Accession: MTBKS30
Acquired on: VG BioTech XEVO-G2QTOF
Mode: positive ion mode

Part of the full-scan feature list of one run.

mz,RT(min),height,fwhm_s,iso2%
391.981,1.53,2.0e2,9,-
245.947,1.53,1.7e2,3,-
193.927,1.53,1.6e2,4,-
149.931,1.54,1.3e2,5,-
172.094,1.55,2.2e2,6,-
193.035,1.55,1.4e2,9,-
135.949,1.55,1.3e2,8,-
148.062,1.56,3.3e2,6,-
394.981,1.56,3.3e2,6,-
159.963,1.56,1.5e2,2,-
292.956,1.56,1.4e2,4,-
172.058,1.56,1.3e2,5,-
273.939,1.56,1.3e2,2,-
277.031,1.57,1.8e2,3,-
229.152,1.57,1.8e2,3,-
242.980,1.57,1.4e2,4,-
148.058,1.60,2.1e2,3,-
172.101,1.60,2.1e2,5,-
228.970,1.60,1.6e2,4,-
183.969,1.60,1.5e2,5,-
127.036,1.60,1.5e2,11,-
332.563,1.61,1.8e2,7,-
169.975,1.61,1.4e2,5,-
182.959,1.61,1.3e2,2,-
145.049,1.61,1.3e2,3,-
171.031,1.61,1.2e2,6,-
188.091,1.61,1.6e2,6,-
210.926,1.62,2.1e2,3,-
186.954,1.62,1.9e2,10,-
153.126,1.62,1.7e2,6,-
165.056,1.62,4.3e2,3,-
173.963,1.62,1.3e2,2,-
118.942,1.63,3.0e2,1,-
160.108,1.63,2.9e2,2,-
145.931,1.63,1.3e2,2,-
205.952,1.63,2.2e2,4,-
159.969,1.64,1.5e2,4,-
184.986,1.64,1.5e2,4,-
344.925,1.64,1.2e2,5,-
291.960,1.64,1.2e2,2,-
343.912,1.64,1.2e2,4,-
114.972,1.65,1.7e2,4,-
115.040,1.65,1.7e2,2,-
263.955,1.65,4.4e2,2,-
335.939,1.65,3.6e2,3,-
186.959,1.65,2.8e2,3,-
159.962,1.65,2.0e2,2,-
308.101,1.65,1.9e2,2,-
97.971,1.65,1.4e2,4,-
130.022,1.66,1.4e2,3,-
308.087,1.66,4.2e2,2,-
114.055,1.66,2.7e2,13,-
172.061,1.66,1.9e2,3,-
156.964,1.66,1.3e2,2,-
143.960,1.67,2.8e2,6,-
228.966,1.67,2.3e2,2,-
165.060,1.67,1.9e2,2,-
285.871,1.67,1.2e2,2,-
205.948,1.68,1.6e2,4,-
135.946,1.68,2.0e2,7,-
118.945,1.68,1.5e2,1,-
242.981,1.68,1.4e2,3,-
344.090,1.69,4.0e2,3,-
135.943,1.69,3.1e2,3,-
291.948,1.69,2.5e2,5,-
143.954,1.69,2.4e2,3,-
263.963,1.69,1.9e2,2,-
183.081,1.69,1.6e2,3,-
428.036,1.69,1.5e2,2,-
190.070,1.70,2.6e2,7,-
175.024,1.70,2.4e2,3,-
193.926,1.70,2.2e2,1,-
174.075,1.70,1.7e2,6,-
263.955,1.70,3.6e2,7,-
210.931,1.70,1.4e2,3,-
147.046,1.70,1.2e2,3,-
172.064,1.71,2.1e2,4,-
153.129,1.71,1.6e2,6,-
148.062,1.72,2.0e2,4,-
132.136,1.72,1.4e2,4,-
118.941,1.72,1.3e2,2,-
127.037,1.72,2.2e2,9,-
189.038,1.72,1.4e2,3,-
149.931,1.72,1.2e2,4,-
230.987,1.72,1.8e2,4,-
186.110,1.72,1.6e2,3,-
201.956,1.73,3.2e2,3,-
335.937,1.73,2.9e2,2,-
98.985,1.73,2.4e2,9,-
123.054,1.73,1.8e2,3,-
172.059,1.73,1.6e2,4,-
139.964,1.73,1.3e2,3,-
292.026,1.74,2.4e2,3,-
184.987,1.74,1.7e2,5,-
156.965,1.74,1.4e2,4,-
139.047,1.74,1.3e2,4,-
277.071,1.76,2.6e2,4,-
242.063,1.76,2.5e2,6,-
147.043,1.77,3.5e2,7,-
119.050,1.77,2.8e2,4,-
189.957,1.77,1.3e2,5,-
229.156,1.78,2.3e2,5,-
261.939,1.78,2.0e2,5,-
287.981,1.78,1.7e2,8,-
217.947,1.78,1.6e2,5,-
245.978,1.78,1.3e2,5,-
123.043,1.79,2.6e2,5,-
319.986,1.79,1.9e2,5,-
169.978,1.79,1.8e2,5,-
171.032,1.79,1.5e2,3,-
242.979,1.79,1.6e2,6,-
175.087,1.80,4.1e2,4,-
142.121,1.80,3.5e2,4,-
170.044,1.80,2.6e2,4,-
242.138,1.81,3.5e2,3,-
170.049,1.81,1.4e2,6,-
476.131,1.82,1.9e2,4,-
242.156,1.82,1.3e2,3,-
176.092,1.83,3.0e2,5,-
307.078,1.83,2.2e2,4,-
176.090,1.84,3.0e2,3,-
184.983,1.84,1.5e2,5,-
335.939,1.84,1.5e2,5,-
110.020,1.84,1.3e2,6,-
153.127,1.84,1.2e2,7,-
176.038,1.85,4.0e2,5,-
201.956,1.85,2.3e2,5,-
169.980,1.85,2.0e2,3,-
322.097,1.85,1.7e2,3,-
291.949,1.85,1.5e2,4,-
201.167,1.85,1.4e2,2,-
171.997,1.86,1.3e2,4,-
322.109,1.86,2.2e2,5,-
318.117,1.86,1.9e2,5,-
114.970,1.86,1.8e2,11,-
307.585,1.86,1.5e2,4,-
194.116,1.86,1.4e2,5,-
87.099,1.87,1.3e2,7,-
149.931,1.88,1.6e2,4,-
259.073,1.91,2.7e2,10,-
156.065,1.91,1.7e2,8,-
306.102,1.91,1.7e2,4,-
98.988,1.91,1.5e2,6,-
120.081,1.92,2.2e2,4,-
110.022,1.92,1.8e2,6,-
171.989,1.92,1.6e2,4,-
182.984,1.93,3.0e2,11,-
137.047,1.93,2.2e2,2,-
405.088,1.94,2.1e2,2,-
156.963,1.94,1.8e2,5,-
127.041,1.94,1.6e2,6,-
267.100,1.94,1.7e2,3,-
186.076,1.95,4.0e2,5,-
148.060,1.95,1.9e2,3,-
307.077,1.95,1.8e2,2,-
96.960,1.95,1.5e2,3,-
151.038,1.95,1.2e2,2,-
110.019,1.95,2.5e2,5,-
140.105,1.96,1.6e2,3,-
111.022,1.96,1.4e2,7,-
198.077,1.96,1.2e2,3,-
229.154,1.96,3.9e2,3,-
163.035,1.96,2.1e2,2,-
229.158,1.97,2.8e2,4,-
114.056,1.97,2.1e2,2,-
346.120,1.97,2.0e2,3,-
145.050,1.97,1.8e2,3,-
116.052,1.97,1.7e2,3,-
193.927,1.97,1.6e2,1,-
355.099,1.97,1.4e2,3,-
189.964,1.97,1.3e2,3,-
181.049,1.97,1.2e2,3,-
197.078,1.98,2.0e2,8,-
291.088,1.98,1.9e2,3,-
289.053,1.98,1.5e2,3,-
113.966,1.98,2.2e2,3,-
204.988,1.98,1.4e2,4,-
197.084,1.99,1.9e2,3,-
138.090,2.00,2.3e2,3,-
175.089,2.00,2.9e2,5,-
184.990,2.00,1.7e2,4,-
149.929,2.00,1.5e2,10,-
457.180,2.00,1.2e2,4,-
186.955,2.01,3.7e2,4,-
89.507,2.01,1.5e2,11,-
129.020,2.01,4.0e2,3,-
175.083,2.01,3.5e2,3,-
204.086,2.02,1.4e2,5,-
210.929,2.02,1.3e2,3,-
111.020,2.05,3.8e2,4,-
306.036,2.05,1.3e2,6,-
306.100,2.05,3.4e2,4,-
371.147,2.05,3.1e2,3,-
477.116,2.05,1.4e2,5,-
158.004,2.06,4.2e2,9,-
209.093,2.06,3.2e2,2,-
229.105,2.06,3.0e2,3,-
148.060,2.06,2.5e2,5,-
153.043,2.06,2.3e2,3,-
159.965,2.06,1.9e2,4,-
153.037,2.06,1.4e2,2,-
157.016,2.06,1.3e2,2,-
186.958,2.06,4.2e2,4,-
145.051,2.06,2.4e2,1,-
120.082,2.07,2.6e2,7,-
144.065,2.07,2.3e2,5,-
98.984,2.07,2.3e2,6,-
318.033,2.08,2.7e2,3,-
192.066,2.08,1.7e2,4,-
307.085,2.08,1.5e2,2,-
163.062,2.08,1.4e2,2,-
319.048,2.08,3.8e2,3,-
318.047,2.08,2.5e2,2,-
85.064,2.08,1.7e2,3,-
153.130,2.08,1.2e2,3,-
605.230,2.09,2.3e2,2,-
474.110,2.09,2.1e2,3,-
96.960,2.09,1.6e2,5,-
110.017,2.09,2.3e2,3,-
195.111,2.09,1.6e2,1,-
538.131,2.10,3.5e2,4,-
210.073,2.10,2.7e2,4,-
139.004,2.10,2.1e2,3,-
186.954,2.10,2.9e2,4,-
210.084,2.10,1.2e2,3,-
171.992,2.10,3.7e2,8,-
171.110,2.10,1.4e2,4,-
477.138,2.11,1.3e2,2,-
310.189,2.11,1.6e2,5,-
308.097,2.11,1.6e2,3,-
191.035,2.11,1.5e2,3,-
113.965,2.12,3.1e2,3,-
182.117,2.12,1.8e2,3,-
506.138,2.13,2.8e2,3,-
113.057,2.13,2.1e2,3,-
131.068,2.13,1.5e2,2,-
121.028,2.13,2.6e2,4,-
113.060,2.13,2.4e2,4,-
605.241,2.13,2.1e2,5,-
352.239,2.13,1.9e2,2,-
88.112,2.14,3.5e2,3,-
150.072,2.14,2.6e2,5,-
179.030,2.14,2.2e2,5,-
476.118,2.14,1.9e2,4,-
354.097,2.14,1.8e2,6,-
458.205,2.15,3.5e2,3,-
311.129,2.15,2.9e2,4,-
293.117,2.15,2.8e2,4,-
286.138,2.15,2.3e2,3,-
225.085,2.15,2.0e2,6,-
147.932,2.15,1.7e2,8,-
137.024,2.15,1.6e2,6,-
143.039,2.15,1.3e2,5,-
460.217,2.15,4.4e2,3,-
161.020,2.15,1.8e2,5,-
413.072,2.15,1.5e2,2,-
563.155,2.16,2.1e2,2,-
135.047,2.16,1.8e2,4,-
145.026,2.16,1.3e2,4,-
388.122,2.17,3.9e2,6,-
190.105,2.17,2.8e2,5,-
157.049,2.17,2.6e2,9,-
385.109,2.17,2.3e2,3,-
796.122,2.17,2.2e2,5,-
337.087,2.17,2.1e2,4,-
307.080,2.17,1.6e2,5,-
130.048,2.17,1.5e2,7,-
350.097,2.17,1.4e2,4,-
275.997,2.17,1.2e2,6,-
179.034,2.17,3.2e2,4,-
137.021,2.17,2.4e2,5,-
321.092,2.17,2.4e2,4,-
113.962,2.17,2.3e2,4,-
799.132,2.17,1.8e2,3,-
309.095,2.17,1.7e2,9,-
418.165,2.17,1.6e2,5,-
390.146,2.17,1.6e2,4,-
443.152,2.17,1.4e2,5,-
168.064,2.17,1.3e2,4,-
169.979,2.20,4.1e2,6,-
390.135,2.20,1.6e2,8,-
129.051,2.21,2.3e2,4,-
291.085,2.21,2.1e2,5,-
308.087,2.21,1.9e2,5,-
247.133,2.22,4.5e2,5,-
258.136,2.23,3.6e2,4,-
98.985,2.23,1.7e2,6,-
209.040,2.23,1.2e2,5,-
427.204,2.23,3.4e2,3,-
138.054,2.23,3.2e2,4,-
111.984,2.23,1.4e2,12,-
313.089,2.24,1.5e2,3,-
130.007,2.24,1.4e2,10,-
341.062,2.24,1.4e2,4,-
147.065,2.25,3.0e2,7,-
169.966,2.25,1.5e2,5,-
201.954,2.25,1.3e2,4,-
129.055,2.26,2.6e2,3,-
129.017,2.26,2.1e2,4,-
389.104,2.26,1.7e2,7,-
139.004,2.26,1.5e2,5,-
163.035,2.27,4.5e2,2,-
209.089,2.27,4.1e2,4,-
127.038,2.27,2.8e2,3,-
485.217,2.27,2.0e2,3,-
130.010,2.27,1.7e2,4,-
148.061,2.27,1.4e2,7,-
194.075,2.27,1.3e2,10,-
150.060,2.27,1.3e2,3,-
103.054,2.28,4.5e2,3,-
138.091,2.28,4.3e2,4,-
192.066,2.28,3.5e2,4,-
107.047,2.29,2.5e2,2,-
136.076,2.29,1.6e2,5,-
149.927,2.29,1.4e2,9,-
121.066,2.29,4.5e2,5,-
361.137,2.29,3.8e2,6,-
237.087,2.29,2.0e2,4,-
137.061,2.29,1.3e2,6,-
153.130,2.30,1.3e2,6,-
168.065,2.31,3.1e2,4,-
158.571,2.31,2.4e2,3,-
476.114,2.31,1.6e2,4,-
169.977,2.34,3.9e2,14,-
171.148,2.34,2.0e2,5,-
112.018,2.34,1.4e2,5,-
127.967,2.34,1.4e2,3,-
156.968,2.35,1.6e2,4,-
353.091,2.36,1.2e2,3,-
164.070,2.36,1.2e2,6,-
418.172,2.36,2.0e2,2,-
484.198,2.36,1.4e2,5,-
129.021,2.36,1.3e2,7,-
382.188,2.37,2.9e2,1,-
113.966,2.37,2.4e2,4,-
321.148,2.37,2.2e2,1,-
158.003,2.37,4.5e2,14,-
359.092,2.37,3.1e2,2,-
196.100,2.37,1.6e2,1,-
199.992,2.38,3.0e2,2,-
227.101,2.38,2.3e2,6,-
308.093,2.38,1.8e2,5,-
200.091,2.38,1.7e2,3,-
384.128,2.38,1.4e2,2,-
385.108,2.39,4.2e2,2,-
182.986,2.39,4.0e2,7,-
221.094,2.39,3.7e2,6,-
182.079,2.39,2.6e2,1,-
409.056,2.39,2.4e2,2,-
113.061,2.39,2.1e2,2,-
159.963,2.39,2.0e2,7,-
130.009,2.39,1.8e2,2,-
181.047,2.39,1.8e2,3,-
111.045,2.39,1.6e2,3,-
279.133,2.39,1.6e2,2,-
129.057,2.39,1.3e2,1,-
467.054,2.40,2.7e2,4,-
154.991,2.40,2.7e2,4,-
147.063,2.40,1.7e2,4,-
309.098,2.40,1.2e2,7,-
175.060,2.40,4.0e2,7,-
331.083,2.40,2.0e2,3,-
112.018,2.40,1.6e2,3,-
171.061,2.40,1.6e2,2,-
384.117,2.40,1.4e2,4,-
171.993,2.41,4.5e2,20,-
111.019,2.41,3.2e2,3,-
171.065,2.41,2.8e2,4,-
89.507,2.41,1.2e2,8,-
147.045,2.41,2.1e2,4,-
426.030,2.41,1.9e2,7,-
184.982,2.41,1.6e2,5,-
157.014,2.41,1.3e2,3,-
186.950,2.42,2.7e2,3,-
411.059,2.42,1.7e2,2,-
338.181,2.42,1.6e2,4,-
184.097,2.42,3.3e2,2,-
147.042,2.42,2.6e2,3,-
184.986,2.42,1.5e2,12,-
171.986,2.42,1.4e2,5,-
299.144,2.42,1.2e2,3,-
252.150,2.43,3.6e2,2,-
202.100,2.43,2.9e2,4,-
156.963,2.43,2.0e2,4,-
166.090,2.43,1.9e2,6,-
169.965,2.43,1.5e2,3,-
252.140,2.44,4.2e2,3,-
199.988,2.44,2.2e2,2,-
129.056,2.44,2.7e2,4,-
155.034,2.44,2.1e2,5,-
234.112,2.44,2.1e2,4,-
467.064,2.44,2.0e2,4,-
373.126,2.44,1.7e2,5,-
467.046,2.45,3.8e2,4,-
153.052,2.45,2.9e2,7,-
181.050,2.45,2.1e2,5,-
327.106,2.45,1.9e2,7,-
186.114,2.45,1.5e2,4,-
390.141,2.45,1.4e2,2,-
153.056,2.46,3.6e2,4,-
